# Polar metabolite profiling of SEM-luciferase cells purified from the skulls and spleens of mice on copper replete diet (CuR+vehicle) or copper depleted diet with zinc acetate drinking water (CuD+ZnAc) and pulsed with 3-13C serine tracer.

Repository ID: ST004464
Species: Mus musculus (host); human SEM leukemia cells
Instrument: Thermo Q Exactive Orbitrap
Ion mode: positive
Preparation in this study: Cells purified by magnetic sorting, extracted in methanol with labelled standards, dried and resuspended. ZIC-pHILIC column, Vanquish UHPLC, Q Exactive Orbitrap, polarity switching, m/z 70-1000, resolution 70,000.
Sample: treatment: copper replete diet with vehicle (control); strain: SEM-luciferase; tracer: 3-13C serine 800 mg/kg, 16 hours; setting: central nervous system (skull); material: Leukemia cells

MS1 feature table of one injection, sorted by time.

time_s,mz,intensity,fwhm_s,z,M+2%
469,708.455,3.4e5,16,-,-
470,251.118,1.1e6,15,-,-
470,91.052,5.0e5,13,-,-
470,117.113,4.8e5,18,-,-
470,217.126,4.1e5,10,-,-
470,145.169,3.8e5,22,-,-
470,367.075,3.8e5,10,-,-
470,363.070,3.0e5,6,-,-
470,208.062,3.0e5,8,-,-
470,227.208,2.8e5,18,-,-
471,396.373,5.8e5,17,-,-
471,688.080,4.1e5,11,-,-
471,526.397,2.8e5,17,-,-
471,221.015,1.9e5,7,-,-
472,391.120,6.2e5,8,-,-
472,445.357,5.5e5,21,-,-
472,428.359,5.1e5,17,-,-
472,336.312,4.1e5,21,-,-
472,117.138,4.1e5,19,-,-
472,482.375,3.8e5,31,-,-
472,168.157,3.6e5,16,-,-
472,119.085,2.4e5,15,-,-
474,457.277,1.1e6,24,-,-
474,410.352,7.0e5,17,-,-
474,226.119,5.2e5,27,-,-
474,230.091,5.1e5,14,-,-
474,265.077,4.8e5,6,-,-
474,283.101,4.8e5,16,-,-
474,680.447,4.3e5,19,-,-
474,133.082,3.8e5,10,-,-
474,205.084,2.4e5,9,-,-
474,83.270,2.4e5,15,-,-
474,136.075,2.0e5,9,-,-
475,188.175,1.2e6,29,-,-
475,115.122,8.6e5,23,-,-
475,131.081,7.8e5,24,-,-
475,158.164,5.0e5,38,-,-
475,75.055,4.2e5,17,-,-
475,176.139,3.9e5,11,-,-
475,369.042,3.9e5,15,-,-
